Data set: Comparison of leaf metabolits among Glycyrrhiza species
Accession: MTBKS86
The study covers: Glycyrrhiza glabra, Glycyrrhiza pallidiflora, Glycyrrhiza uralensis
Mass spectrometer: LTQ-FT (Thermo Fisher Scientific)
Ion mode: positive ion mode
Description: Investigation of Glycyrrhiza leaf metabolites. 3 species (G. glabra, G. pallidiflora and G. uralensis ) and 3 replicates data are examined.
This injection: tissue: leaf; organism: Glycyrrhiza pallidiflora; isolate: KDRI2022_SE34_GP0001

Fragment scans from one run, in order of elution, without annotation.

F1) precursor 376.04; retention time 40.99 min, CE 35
307.97 999

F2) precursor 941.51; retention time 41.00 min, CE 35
421.43 177
439.24 159
597.18 307
602.95 71
615.21 81
631.49 129
632.64 61
695.44 65
697.30 62
713.40 213
765.16 67
779.23 107
795.12 270
797.43 72
813.54 127
837.57 82
839.36 87
843.49 82
855.42 241
895.40 999
922.38 146
923.42 752

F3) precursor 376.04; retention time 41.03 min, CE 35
307.98 999

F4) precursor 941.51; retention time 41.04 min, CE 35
421.52 56
439.33 124
551.45 93
597.20 113
615.06 59
631.28 198
697.44 72
713.41 180
779.06 50
795.06 186
813.25 61
814.38 56
837.44 85
839.63 66
840.58 59
843.48 83
855.42 999
895.36 504
897.42 43
922.42 96
923.46 613
924.45 60

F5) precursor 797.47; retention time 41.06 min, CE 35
365.26 41
383.38 29
405.40 125
423.31 575
441.26 663
466.27 36
467.34 45
468.29 41
567.37 27
570.34 43
571.37 85
572.40 89
581.38 247
599.20 999
616.54 24
617.17 159
625.32 26
635.05 64
751.40 23
753.38 27
778.51 41
779.32 141

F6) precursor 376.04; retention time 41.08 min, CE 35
307.95 999

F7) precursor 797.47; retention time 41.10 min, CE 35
351.24 22
365.28 32
383.37 45
405.39 112
423.31 614
441.31 715
571.31 36
572.37 41
581.37 275
599.21 999
616.94 215
634.96 46
779.37 73

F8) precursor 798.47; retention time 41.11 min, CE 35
247.30 20
365.36 31
383.34 23
405.42 82
423.27 576
424.41 21
441.26 665
458.97 21
567.36 22
581.34 248
599.21 999
600.40 30
616.92 184
625.39 23
635.06 28
779.37 139
780.49 59

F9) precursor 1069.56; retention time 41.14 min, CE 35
551.52 413
713.48 830
745.21 242
759.46 518
859.60 441
860.91 204
865.13 191
866.51 531
907.50 389
909.33 189
922.67 220
939.20 300
940.54 788
950.58 206
952.66 332
997.54 247
998.59 802
1032.90 288
1039.31 231
1041.01 999
1042.00 484
1051.61 445

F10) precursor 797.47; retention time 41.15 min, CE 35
247.30 29
351.25 25
365.28 38
383.34 29
405.32 136
423.41 607
441.21 647
567.48 21
570.32 22
571.33 34
572.40 38
581.40 237
599.25 999
616.96 163
634.93 29
779.34 77

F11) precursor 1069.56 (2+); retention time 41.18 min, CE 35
427.40 288
535.31 346
597.48 210
697.49 272
708.40 320
713.60 999
724.65 463
749.67 372
773.74 299
789.20 215
866.41 363
909.70 226
922.35 279
935.47 465
951.66 395
971.40 212
984.46 226
993.70 267
998.71 630
1023.17 242
1025.21 319
1051.52 643

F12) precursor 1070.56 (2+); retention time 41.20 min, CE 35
600.25 483
631.62 527
712.71 415
741.49 999
759.67 607
761.48 755
795.44 536
842.58 506
868.58 360
908.64 762
951.81 501
953.67 353
954.27 826
974.68 526
990.34 544
998.93 511
1023.22 409
1024.64 726
1026.59 454
1036.38 398
1042.40 527
1043.13 482

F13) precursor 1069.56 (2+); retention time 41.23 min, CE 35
479.42 103
697.59 467
713.51 83
741.40 162
759.39 373
771.61 119
866.51 120
905.38 171
907.90 999
949.95 75
967.49 226
982.80 493
994.08 424
996.19 346
1051.78 114

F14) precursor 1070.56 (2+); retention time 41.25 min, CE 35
556.03 316
592.85 285
711.20 402
713.43 274
714.10 406
715.22 635
753.32 382
757.70 280
760.44 393
800.29 454
826.19 532
841.42 373
868.77 333
908.61 510
952.59 988
972.80 999
983.57 351
998.69 655
999.93 645
1026.85 538
1036.64 670
1052.68 337

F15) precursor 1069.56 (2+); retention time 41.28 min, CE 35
541.07 227
613.59 195
731.60 999
748.42 177
759.50 223
781.82 195
787.45 172
825.63 194
857.75 157
866.60 371
884.59 784
907.32 389
908.68 310
909.46 299
917.58 149
925.24 323
950.90 755
951.56 190
981.63 154
997.34 488
1024.70 325
1035.51 149

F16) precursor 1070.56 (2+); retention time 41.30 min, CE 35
346.30 466
405.18 202
563.29 247
566.40 221
694.58 198
714.50 414
717.18 212
759.53 196
760.75 287
788.54 580
823.11 284
861.95 999
866.84 384
907.43 570
908.61 191
938.71 238
942.60 285
1007.50 280
1034.07 351
1041.58 673
1052.31 344
1299.02 341

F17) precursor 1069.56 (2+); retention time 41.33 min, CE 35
657.18 305
669.42 451
671.73 237
731.47 999
745.61 316
761.62 235
785.05 440
858.72 248
865.31 224
867.69 427
879.61 360
909.65 370
923.02 260
927.46 263
951.35 685
952.67 248
997.68 392
998.73 729
1023.51 330
1041.61 220
1047.27 397
1051.70 478

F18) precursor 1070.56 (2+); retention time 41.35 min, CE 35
404.89 235
463.48 217
467.33 378
534.35 548
645.15 269
670.17 222
714.21 422
731.71 999
815.39 293
863.48 330
868.16 473
900.48 206
926.28 225
940.59 411
941.27 429
948.13 205
984.53 393
1008.85 252
1024.71 494
1026.62 259
1052.29 973
1296.32 283

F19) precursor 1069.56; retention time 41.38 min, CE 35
605.55 410
717.05 284
727.44 717
731.35 708
741.46 898
767.61 292
775.28 313
778.85 369
783.43 400
866.88 606
883.82 665
898.44 427
906.92 428
907.70 948
909.58 266
940.45 999
951.55 259
967.57 286
1011.44 334
1023.86 504
1024.82 813
1025.50 263

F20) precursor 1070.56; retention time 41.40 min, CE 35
533.36 249
613.40 160
662.19 207
691.36 336
711.54 166
732.56 312
742.45 143
771.64 256
779.67 162
799.50 206
808.41 221
845.13 139
886.43 164
923.57 397
927.01 252
941.58 236
982.76 138
1024.33 263
1026.81 212
1034.71 235
1052.19 999
1052.81 341

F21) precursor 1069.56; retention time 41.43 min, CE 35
425.25 142
539.34 233
668.10 195
709.08 177
725.55 187
731.53 370
760.00 212
772.12 212
777.43 396
809.47 143
866.74 213
893.49 152
907.54 999
922.17 217
940.72 185
983.90 201
997.26 405
1023.48 357
1025.86 212
1035.47 305
1051.38 969
1051.98 219

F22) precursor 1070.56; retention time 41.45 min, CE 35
450.45 466
581.39 295
691.13 491
731.48 450
732.44 455
741.19 767
779.39 396
791.64 270
797.85 266
823.85 263
875.35 399
923.27 262
941.57 572
966.72 520
981.22 410
984.77 246
989.60 297
997.91 320
1027.56 710
1036.32 479
1052.41 999
1053.05 338

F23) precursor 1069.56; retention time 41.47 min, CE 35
427.12 167
469.22 135
544.11 284
555.53 310
569.40 258
633.41 290
643.48 226
731.46 204
739.67 221
741.55 209
748.50 400
822.88 156
845.43 220
869.13 199
907.75 149
919.56 210
940.70 180
971.92 170
981.54 246
1041.17 280
1051.57 999
1052.39 272

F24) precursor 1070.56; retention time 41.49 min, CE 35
535.60 289
650.42 253
678.93 290
691.55 562
731.38 999
732.55 382
745.56 323
797.41 246
798.26 303
868.44 352
879.72 436
885.47 264
919.26 243
923.47 586
940.98 619
949.20 511
952.00 498
965.82 629
999.92 260
1024.38 717
1041.64 513
1052.35 721

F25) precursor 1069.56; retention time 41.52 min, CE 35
731.53 366
741.60 277
759.39 181
771.42 178
777.40 187
801.29 225
857.05 293
859.59 207
865.41 320
867.32 178
913.26 219
969.66 259
970.67 315
981.74 292
983.68 266
996.39 283
997.48 577
998.68 999
1023.34 303
1040.72 383
1041.79 699
1051.72 600

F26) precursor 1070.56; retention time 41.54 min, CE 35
689.65 326
691.60 554
730.23 536
731.29 310
732.41 377
742.18 363
743.40 311
748.63 324
760.63 336
763.34 422
779.52 476
785.93 351
908.65 765
916.72 361
932.55 304
941.63 422
984.49 440
998.83 534
1000.43 459
1026.81 378
1038.50 334
1052.64 999

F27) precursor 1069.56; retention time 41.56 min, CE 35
431.50 142
551.70 325
731.42 999
748.98 259
791.41 155
819.88 210
852.40 170
862.96 154
866.08 251
866.75 312
907.49 500
940.68 264
951.64 191
952.58 278
957.94 224
971.40 183
980.72 204
994.00 155
996.58 267
998.72 478
1033.81 161
1048.27 144

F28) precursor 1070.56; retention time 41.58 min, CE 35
535.95 106
691.47 219
725.68 247
731.43 999
741.96 288
744.72 132
777.84 99
778.55 124
779.15 320
779.94 137
859.41 92
908.46 331
915.67 142
923.17 315
940.62 262
941.43 335
984.44 113
992.56 108
1008.60 124
1034.50 198
1042.61 102
1052.45 221

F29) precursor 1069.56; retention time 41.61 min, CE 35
569.60 302
623.55 129
731.29 999
741.28 770
761.31 228
761.96 112
764.35 158
775.67 175
778.42 173
783.19 273
907.62 541
940.49 132
943.62 127
950.02 213
971.59 393
996.47 206
997.70 296
998.78 285
1041.52 663
1051.22 251
1052.38 241
1054.80 192

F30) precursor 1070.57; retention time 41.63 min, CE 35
405.26 108
463.49 103
587.70 122
619.58 98
691.57 236
730.00 106
731.54 367
732.47 156
741.18 181
741.94 122
745.27 106
778.35 519
779.32 999
890.34 110
907.31 466
908.44 313
940.43 479
941.39 997
982.41 98
1037.14 154
1052.13 143
1052.77 244

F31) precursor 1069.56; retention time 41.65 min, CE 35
618.53 277
724.62 127
725.35 165
731.37 600
770.38 109
778.36 999
787.73 169
860.20 140
865.66 204
907.32 893
940.33 767
943.43 157
950.73 191
952.27 397
969.39 114
997.73 211
998.58 271
999.73 116
1011.76 195
1040.80 113
1041.97 120
1051.69 186

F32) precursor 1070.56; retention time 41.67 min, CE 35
335.43 81
569.50 139
618.50 115
619.49 81
691.50 440
731.43 198
732.55 154
741.47 163
753.47 97
778.56 446
779.41 999
827.49 129
907.46 390
908.51 655
922.74 120
923.70 136
940.50 445
941.50 895
1024.43 144
1036.48 90
1052.23 419
1053.24 159

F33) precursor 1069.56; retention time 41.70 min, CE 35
415.14 140
593.56 146
637.33 135
707.51 129
731.42 783
772.20 125
778.49 999
794.35 120
796.45 124
866.69 159
907.44 693
931.50 211
940.16 488
951.77 121
969.67 176
971.61 372
980.60 133
985.55 156
997.80 260
1007.53 148
1025.57 207
1051.49 459

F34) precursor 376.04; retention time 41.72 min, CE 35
307.97 999

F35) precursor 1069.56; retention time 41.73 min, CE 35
514.29 489
583.39 303
618.85 395
629.37 343
643.44 265
743.28 403
767.98 354
778.43 783
791.47 293
813.34 349
866.21 370
907.60 999
913.70 257
952.36 544
969.58 360
983.53 346
997.77 362
998.80 662
1023.69 289
1025.71 477
1041.51 834
1051.53 398

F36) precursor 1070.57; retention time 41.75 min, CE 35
577.64 174
618.51 219
619.34 209
691.41 999
731.51 193
741.49 188
744.61 200
745.54 249
760.84 229
778.67 706
779.52 751
890.39 206
907.29 279
908.30 541
923.48 215
940.79 689
941.71 443
983.62 216
984.55 305
1008.28 317
1038.52 208
1052.06 574

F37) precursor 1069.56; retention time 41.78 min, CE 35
413.15 272
703.56 307
741.16 392
743.60 585
771.66 212
778.41 959
821.27 227
867.68 215
907.48 348
911.71 424
940.52 668
949.80 223
952.73 404
969.36 999
981.56 256
983.62 623
993.21 262
998.89 346
1007.76 251
1025.76 205
1041.45 260
1051.42 459

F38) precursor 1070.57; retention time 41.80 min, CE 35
642.07 214
691.46 532
726.43 341
744.44 344
779.46 999
837.88 238
868.84 325
907.59 729
908.48 770
911.49 203
923.51 349
941.32 481
952.44 206
959.48 202
983.25 506
984.61 427
994.91 311
998.57 409
1025.98 229
1026.71 359
1051.59 202
1052.50 926

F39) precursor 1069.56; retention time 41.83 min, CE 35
697.31 365
727.12 571
741.52 431
743.80 400
747.50 453
773.56 694
841.45 619
866.16 467
867.37 399
907.45 377
909.73 571
923.53 545
940.50 501
941.62 569
952.69 517
971.33 359
979.78 463
983.42 999
998.66 933
1007.64 979
1023.58 432
1051.57 721

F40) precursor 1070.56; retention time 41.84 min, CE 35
577.68 441
630.50 307
691.33 944
729.19 264
731.56 316
779.51 689
796.50 281
814.41 434
846.19 342
907.81 913
908.56 354
940.77 510
941.56 449
984.40 999
990.66 286
995.57 323
1008.33 323
1024.59 741
1026.72 766
1027.45 422
1036.87 346
1052.66 609

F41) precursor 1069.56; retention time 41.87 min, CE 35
712.69 248
737.35 194
743.41 334
747.01 245
768.66 181
778.40 478
801.85 193
889.51 291
906.49 182
907.49 741
915.62 206
940.59 351
952.45 999
983.51 715
991.14 310
997.71 585
998.59 480
1023.33 705
1025.67 342
1040.55 597
1041.70 782
1051.58 741

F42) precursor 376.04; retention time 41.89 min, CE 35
307.98 999

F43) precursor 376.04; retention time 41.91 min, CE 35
307.98 999

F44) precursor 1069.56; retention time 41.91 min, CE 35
618.70 165
695.16 187
697.29 261
724.53 166
759.51 178
778.45 326
866.68 168
893.50 172
907.23 733
947.04 249
951.16 256
969.49 250
983.59 999
993.60 204
997.65 164
998.60 613
1023.58 264
1026.66 186
1040.43 188
1041.81 269
1051.03 339
1051.76 232

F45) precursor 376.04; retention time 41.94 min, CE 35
307.97 999

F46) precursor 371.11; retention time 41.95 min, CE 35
299.12 62
353.15 999

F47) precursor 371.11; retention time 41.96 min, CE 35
299.17 59
353.14 999

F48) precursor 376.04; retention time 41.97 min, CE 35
307.96 999

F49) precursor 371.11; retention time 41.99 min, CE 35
299.12 61
353.17 999

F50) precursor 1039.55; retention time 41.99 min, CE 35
507.36 340
533.47 262
592.69 377
638.54 321
639.41 249
713.09 889
722.83 270
729.36 608
731.23 327
745.32 321
747.37 260
812.47 263
820.57 291
823.67 279
867.39 482
877.54 363
911.54 335
924.60 599
932.54 532
941.55 600
981.83 394
1021.48 999

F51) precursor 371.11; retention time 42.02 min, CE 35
299.09 58
353.15 999

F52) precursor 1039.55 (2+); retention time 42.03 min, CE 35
594.61 262
663.50 278
664.40 371
677.57 248
710.55 263
713.46 314
715.60 293
727.45 290
728.35 249
729.58 325
731.34 720
867.57 999
877.34 627
877.99 233
923.73 284
924.48 499
941.32 235
947.51 518
949.67 279
953.36 670
995.52 398
1021.57 386

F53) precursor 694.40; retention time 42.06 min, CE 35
243.29 240
261.17 281
335.22 271
353.43 453
426.18 124
456.28 250
465.36 120
466.11 109
469.40 556
470.34 579
482.41 131
493.46 145
497.27 811
514.55 778
515.16 142
533.66 126
608.45 228
632.02 120
650.40 999
659.23 844
667.26 113
676.62 405

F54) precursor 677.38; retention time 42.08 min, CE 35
284.95 150
353.37 147
358.83 284
387.46 259
453.34 332
465.62 414
481.21 609
483.54 269
492.66 280
497.28 447
512.31 204
515.52 188
520.12 289
537.85 168
541.39 161
574.57 201
594.66 245
631.38 164
633.85 147
640.71 203
641.34 221
659.21 999

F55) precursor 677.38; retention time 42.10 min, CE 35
253.32 375
289.33 306
335.40 267
352.26 235
405.47 913
453.50 368
501.83 300
503.10 430
515.35 425
528.99 252
534.61 279
553.31 466
555.42 999
557.34 390
561.32 355
565.59 249
579.47 297
595.06 473
617.16 337
633.34 319
645.44 623
659.11 472

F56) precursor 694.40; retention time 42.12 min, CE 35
261.24 191
265.33 55
279.17 78
335.39 216
346.14 58
353.19 699
454.15 47
465.46 57
468.39 69
469.14 110
479.24 156
482.17 83
497.28 999
514.42 205
515.16 335
608.52 47
615.33 47
650.49 442
659.11 816
663.54 62
675.99 285
676.97 207

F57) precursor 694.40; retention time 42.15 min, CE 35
243.26 118
261.30 94
335.28 256
353.37 490
453.28 80
454.50 82
465.37 179
467.35 134
471.18 73
481.38 84
482.37 118
497.37 952
514.20 123
514.97 345
532.22 51
602.81 98
620.55 83
650.40 300
659.20 999
669.28 65
676.36 130
677.06 103

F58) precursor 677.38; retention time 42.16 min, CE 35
251.26 266
277.63 316
325.44 343
373.14 592
377.17 330
405.74 312
419.40 170
430.13 438
465.29 626
466.04 235
515.65 733
532.44 304
533.43 446
541.34 999
557.17 137
577.47 360
579.55 373
619.26 388
621.51 518
635.04 217
646.47 541
649.38 450

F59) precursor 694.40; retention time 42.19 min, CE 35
386.49 100
390.96 101
454.31 219
465.27 357
466.46 223
467.68 201
468.30 130
469.13 99
470.33 226
471.39 225
482.40 189
533.33 181
552.19 135
580.47 129
604.84 120
608.60 130
609.33 119
633.49 160
635.16 160
659.60 114
662.03 482
677.21 999

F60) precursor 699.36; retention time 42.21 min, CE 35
365.11 54
421.26 26
537.36 999
538.39 71

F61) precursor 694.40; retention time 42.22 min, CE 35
438.65 179
449.32 296
453.29 301
456.10 166
468.11 192
471.29 226
482.27 428
531.38 613
532.33 226
533.27 358
547.19 174
559.23 269
636.54 180
648.10 378
650.31 773
651.09 268
658.49 309
662.14 246
665.64 229
676.40 999
677.25 380
680.24 243

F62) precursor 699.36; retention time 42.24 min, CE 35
365.15 57
421.19 29
537.33 999
538.35 87

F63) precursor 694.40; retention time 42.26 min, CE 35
385.51 243
453.30 308
454.33 999
465.21 251
469.26 295
482.33 616
525.82 236
533.41 260
574.11 324
575.50 226
613.55 465
618.08 749
623.79 346
632.20 248
649.87 448
650.50 979
656.27 433
659.64 362
662.03 230
665.10 266
676.38 555
679.31 514
